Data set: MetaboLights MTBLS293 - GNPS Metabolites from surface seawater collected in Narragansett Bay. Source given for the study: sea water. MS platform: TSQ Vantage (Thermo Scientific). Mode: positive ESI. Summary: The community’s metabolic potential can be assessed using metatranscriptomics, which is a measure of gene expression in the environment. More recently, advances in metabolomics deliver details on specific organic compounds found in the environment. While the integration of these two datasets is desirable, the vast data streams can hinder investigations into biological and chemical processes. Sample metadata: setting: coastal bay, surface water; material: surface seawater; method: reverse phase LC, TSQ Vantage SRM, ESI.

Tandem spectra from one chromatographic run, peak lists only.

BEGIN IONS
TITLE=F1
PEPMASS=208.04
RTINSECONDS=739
146.160 167
149.057 367
162.175 83
163.939 367
166.895 999
174.213 113
184.910 120
189.091 87
190.182 321
190.947 105
END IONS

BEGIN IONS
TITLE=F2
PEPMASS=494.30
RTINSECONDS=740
154.916 480
177.104 476
199.092 567
220.953 999
222.181 122
243.020 720
264.996 207
419.164 124
448.283 173
450.300 200
END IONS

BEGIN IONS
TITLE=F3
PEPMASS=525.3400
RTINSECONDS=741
199.085 78
309.168 100
353.799 81
441.842 76
489.230 148
494.117 251
494.927 89
506.675 209
507.494 104
516.682 999
END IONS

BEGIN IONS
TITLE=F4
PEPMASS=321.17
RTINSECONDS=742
155.983 160
179.089 50
193.117 60
233.044 178
239.139 102
260.838 98
279.028 349
285.222 93
289.250 83
303.237 999
END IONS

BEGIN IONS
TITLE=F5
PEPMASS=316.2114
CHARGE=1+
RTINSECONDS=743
210.886 215
211.976 299
246.192 593
264.180 562
271.023 203
275.896 130
281.335 110
281.967 438
299.087 999
308.323 98
END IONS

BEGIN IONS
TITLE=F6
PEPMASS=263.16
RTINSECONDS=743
161.012 58
165.104 52
185.116 52
199.060 130
209.052 98
217.058 155
221.137 80
227.063 208
231.092 47
245.116 999
END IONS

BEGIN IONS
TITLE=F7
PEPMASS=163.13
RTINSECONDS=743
72.910 60
88.922 257
90.985 74
105.129 33
106.970 999
116.898 124
120.891 195
135.093 61
139.905 103
144.961 124
END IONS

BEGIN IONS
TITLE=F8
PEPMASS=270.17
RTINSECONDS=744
157.965 109
160.013 121
177.053 215
214.008 165
223.988 408
224.987 999
228.970 201
246.981 190
252.046 345
261.327 202
END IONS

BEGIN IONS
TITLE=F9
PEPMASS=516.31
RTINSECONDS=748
173.136 199
177.056 251
199.069 360
221.076 999
242.981 664
264.960 278
287.084 155
308.908 281
472.230 215
499.269 917
END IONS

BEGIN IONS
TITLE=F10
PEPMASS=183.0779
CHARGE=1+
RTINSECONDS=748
126.925 188
141.862 63
154.925 999
165.005 222
END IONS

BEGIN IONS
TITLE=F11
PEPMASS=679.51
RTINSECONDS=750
209.097 40
226.209 31
336.273 76
435.292 154
452.365 72
643.644 40
647.796 33
661.433 999
662.615 64
END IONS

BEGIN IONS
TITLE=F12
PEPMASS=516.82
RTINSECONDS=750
154.897 173
176.995 366
199.140 505
220.946 999
243.274 436
265.014 337
450.426 144
472.525 320
494.108 506
499.102 795
END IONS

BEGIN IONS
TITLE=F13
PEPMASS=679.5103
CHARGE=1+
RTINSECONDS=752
209.111 50
226.259 39
336.165 76
435.278 136
436.261 62
452.274 47
453.318 44
643.457 46
661.508 999
662.436 550
END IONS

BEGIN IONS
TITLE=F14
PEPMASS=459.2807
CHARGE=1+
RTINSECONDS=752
227.110 32
233.093 147
328.018 546
423.113 95
441.221 999
450.360 35
END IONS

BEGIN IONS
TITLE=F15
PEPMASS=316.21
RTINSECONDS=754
170.939 770
210.840 639
227.206 138
245.177 486
253.034 999
263.109 625
279.979 136
281.038 719
298.184 192
298.985 89
END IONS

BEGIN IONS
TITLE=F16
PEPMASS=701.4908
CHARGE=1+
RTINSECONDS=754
273.267 113
385.064 95
458.424 194
535.472 79
541.141 145
566.269 132
641.778 128
667.096 131
684.304 999
685.102 127
END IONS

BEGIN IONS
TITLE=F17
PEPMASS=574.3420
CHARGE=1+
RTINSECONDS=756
187.184 150
275.154 43
363.278 93
407.150 70
451.286 75
495.206 71
538.509 91
539.224 887
556.188 71
557.091 999
END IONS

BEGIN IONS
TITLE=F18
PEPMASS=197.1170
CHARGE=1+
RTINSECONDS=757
106.948 45
110.944 36
135.016 567
155.012 178
161.079 130
178.994 999
END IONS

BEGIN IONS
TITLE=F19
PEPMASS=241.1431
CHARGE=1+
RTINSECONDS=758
92.950 84
120.972 432
139.024 285
148.996 122
167.023 999
184.982 44
END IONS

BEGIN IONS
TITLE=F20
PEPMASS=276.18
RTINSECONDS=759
162.073 38
216.057 37
231.016 41
234.779 204
240.135 63
241.062 999
244.008 58
253.016 51
258.047 194
258.932 126
END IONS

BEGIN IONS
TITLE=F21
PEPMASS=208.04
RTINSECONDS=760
142.846 163
149.112 416
163.038 465
166.919 999
171.990 212
185.042 309
187.113 165
189.060 110
190.093 421
199.187 552
END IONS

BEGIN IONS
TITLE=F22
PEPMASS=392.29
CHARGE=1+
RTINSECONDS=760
148.986 999
149.873 590
166.996 272
167.911 107
260.913 93
261.836 94
279.060 224
279.974 382
374.100 116
374.959 59
END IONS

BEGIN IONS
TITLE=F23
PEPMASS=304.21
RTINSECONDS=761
142.881 55
230.054 53
241.095 999
260.034 56
261.923 53
262.881 260
269.250 67
276.080 111
286.013 339
287.012 114
END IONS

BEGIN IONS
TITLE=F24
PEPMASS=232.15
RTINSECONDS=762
88.917 105
106.966 999
170.029 369
174.003 42
211.130 35
214.134 36
END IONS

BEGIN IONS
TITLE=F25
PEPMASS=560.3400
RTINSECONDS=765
177.050 920
199.025 460
221.027 858
239.232 262
242.994 999
484.859 352
516.344 498
538.170 297
542.200 358
543.060 395
END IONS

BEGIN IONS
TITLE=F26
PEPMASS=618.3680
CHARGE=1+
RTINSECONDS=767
187.119 104
275.173 119
319.041 83
407.138 93
451.278 119
495.224 80
539.380 130
553.426 51
583.148 999
601.108 801
END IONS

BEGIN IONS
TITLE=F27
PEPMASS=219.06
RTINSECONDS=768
140.928 859
158.924 182
200.949 999
END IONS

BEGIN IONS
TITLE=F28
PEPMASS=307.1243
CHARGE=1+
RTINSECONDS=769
182.958 382
184.952 818
262.168 162
263.086 103
271.253 98
275.256 124
277.043 999
278.119 118
289.006 639
289.986 145
END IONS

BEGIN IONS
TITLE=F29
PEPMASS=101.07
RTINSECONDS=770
58.908 362
59.935 999
82.918 146
END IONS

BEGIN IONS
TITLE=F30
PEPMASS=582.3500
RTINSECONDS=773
176.963 474
199.093 461
221.073 726
243.042 999
516.280 656
538.113 428
553.186 418
560.310 626
564.019 778
572.815 565
END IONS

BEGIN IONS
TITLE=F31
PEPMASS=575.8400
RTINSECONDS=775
177.156 348
199.193 454
243.005 489
323.304 344
346.308 385
366.913 376
412.154 341
539.200 999
557.613 396
558.897 465
END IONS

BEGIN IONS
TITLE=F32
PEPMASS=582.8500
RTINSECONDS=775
176.963 617
199.004 999
221.065 932
243.088 984
243.924 253
264.989 418
441.098 397
538.134 270
564.072 266
565.108 567
END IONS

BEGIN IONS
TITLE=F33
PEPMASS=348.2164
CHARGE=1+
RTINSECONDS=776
169.056 185
184.974 213
187.040 275
205.059 503
209.115 311
227.104 402
245.158 780
295.104 194
313.145 268
330.213 999
END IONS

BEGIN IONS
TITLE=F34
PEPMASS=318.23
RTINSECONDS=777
153.114 64
170.960 250
192.912 43
210.895 993
247.157 175
265.045 784
283.068 999
290.109 64
300.109 156
301.017 222
END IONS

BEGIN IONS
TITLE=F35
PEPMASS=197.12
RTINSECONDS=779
106.990 32
134.970 611
160.976 151
178.971 999
END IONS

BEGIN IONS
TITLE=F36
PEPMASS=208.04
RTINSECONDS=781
149.070 314
162.042 89
165.955 110
166.810 999
169.966 82
185.039 295
186.973 391
189.933 376
191.060 127
199.150 137
END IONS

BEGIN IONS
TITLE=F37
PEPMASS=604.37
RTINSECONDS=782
177.101 430
199.091 495
221.069 709
243.114 578
265.085 886
286.894 310
439.389 349
563.804 288
582.347 561
586.266 999
END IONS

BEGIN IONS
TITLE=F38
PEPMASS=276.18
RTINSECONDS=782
202.064 33
215.959 63
234.841 426
241.028 607
258.131 73
258.936 999
END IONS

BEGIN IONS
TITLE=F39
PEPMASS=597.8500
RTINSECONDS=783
368.449 938
450.259 377
488.998 458
516.268 450
542.918 379
546.799 370
553.577 395
579.708 999
580.404 582
588.211 368
END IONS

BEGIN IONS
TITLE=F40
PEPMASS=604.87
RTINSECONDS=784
177.105 375
199.242 704
221.180 831
242.846 999
353.161 392
463.183 794
560.095 475
571.302 465
586.097 800
587.029 470
END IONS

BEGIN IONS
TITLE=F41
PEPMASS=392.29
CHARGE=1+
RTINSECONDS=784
148.958 999
149.930 494
167.009 161
167.971 168
261.735 119
279.042 199
279.949 281
356.031 60
373.712 68
375.207 79
END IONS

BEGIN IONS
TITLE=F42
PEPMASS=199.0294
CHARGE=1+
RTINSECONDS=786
68.880 319
82.910 454
93.029 290
94.952 346
96.936 543
106.954 382
110.915 255
120.991 358
157.919 999
181.000 271
END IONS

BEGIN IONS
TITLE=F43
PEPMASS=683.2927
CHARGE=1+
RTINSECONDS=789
267.299 144
347.160 171
365.348 455
421.148 107
493.089 168
573.314 194
591.342 999
594.801 118
603.469 113
664.918 130
END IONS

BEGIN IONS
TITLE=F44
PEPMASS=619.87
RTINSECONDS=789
323.139 588
341.880 256
505.241 424
514.796 257
561.471 350
568.466 613
577.151 401
578.217 519
595.064 456
601.883 999
END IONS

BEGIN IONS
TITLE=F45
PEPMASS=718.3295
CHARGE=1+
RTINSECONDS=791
478.398 282
564.087 155
571.288 453
584.434 556
589.137 256
653.954 999
657.919 290
683.057 787
700.631 332
701.395 239
END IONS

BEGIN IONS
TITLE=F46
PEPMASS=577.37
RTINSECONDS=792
300.374 132
383.329 170
493.695 221
524.639 145
531.022 157
547.454 189
559.496 238
560.184 695
560.796 260
568.744 999
END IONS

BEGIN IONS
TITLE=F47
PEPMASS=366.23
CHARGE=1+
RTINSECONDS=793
185.161 38
211.105 38
229.143 54
252.084 44
272.157 129
290.159 999
303.139 71
321.141 72
348.084 140
348.964 87
END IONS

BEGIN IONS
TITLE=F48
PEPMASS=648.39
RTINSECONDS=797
243.169 915
278.996 513
309.006 497
353.142 787
463.263 598
595.151 565
613.221 868
630.032 720
631.114 523
638.831 999
END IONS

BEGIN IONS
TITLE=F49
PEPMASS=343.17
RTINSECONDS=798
172.942 254
213.043 58
261.125 65
296.913 122
297.945 106
322.687 65
324.265 136
325.109 999
326.115 66
327.656 84
END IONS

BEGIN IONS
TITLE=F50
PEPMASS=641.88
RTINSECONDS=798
205.952 999
421.438 660
471.090 395
484.055 401
490.658 516
513.695 460
532.893 517
536.482 454
599.198 662
622.969 849
END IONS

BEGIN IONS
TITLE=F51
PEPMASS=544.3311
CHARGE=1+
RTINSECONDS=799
200.998 173
289.131 51
333.093 64
377.178 43
421.343 90
465.257 32
509.191 999
526.028 42
527.204 961
END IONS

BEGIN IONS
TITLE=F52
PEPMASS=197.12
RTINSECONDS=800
107.130 45
133.079 56
135.022 656
160.967 151
179.030 999
END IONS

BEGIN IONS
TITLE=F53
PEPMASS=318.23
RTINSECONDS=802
171.008 185
247.123 201
255.004 83
265.252 601
272.902 114
283.012 999
290.961 53
299.922 284
300.801 136
308.984 115
END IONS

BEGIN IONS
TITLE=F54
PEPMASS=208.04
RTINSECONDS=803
149.023 223
151.984 73
163.113 106
166.901 999
180.228 153
184.939 104
189.017 81
190.010 208
191.065 291
199.006 406
END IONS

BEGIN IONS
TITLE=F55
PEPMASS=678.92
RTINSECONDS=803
346.294 506
593.135 687
632.509 477
635.038 651
642.025 514
643.446 535
648.731 999
649.798 469
659.971 872
661.201 703
END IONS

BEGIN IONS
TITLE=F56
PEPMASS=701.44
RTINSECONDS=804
404.426 363
465.147 616
613.106 662
627.785 999
644.240 622
647.707 744
665.134 529
672.879 639
683.093 991
687.200 213
END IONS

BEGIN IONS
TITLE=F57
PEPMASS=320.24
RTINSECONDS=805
155.061 78
172.901 999
213.086 544
219.176 34
260.205 59
267.130 391
277.230 56
284.956 494
302.120 215
302.888 59
END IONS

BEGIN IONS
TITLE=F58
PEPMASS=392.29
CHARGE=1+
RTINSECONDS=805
148.919 999
149.945 402
166.885 220
167.994 150
260.967 114
279.124 192
280.096 377
356.037 53
374.236 166
374.902 70
END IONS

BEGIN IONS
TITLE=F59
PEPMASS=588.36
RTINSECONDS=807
215.099 57
289.126 72
478.724 51
479.290 104
535.240 191
552.737 91
553.273 999
570.235 51
571.212 192
579.675 39
END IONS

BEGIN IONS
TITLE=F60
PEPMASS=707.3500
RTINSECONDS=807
308.258 179
383.381 381
526.231 161
668.971 207
669.707 999
671.017 570
672.132 328
675.237 175
689.080 333
698.481 196
END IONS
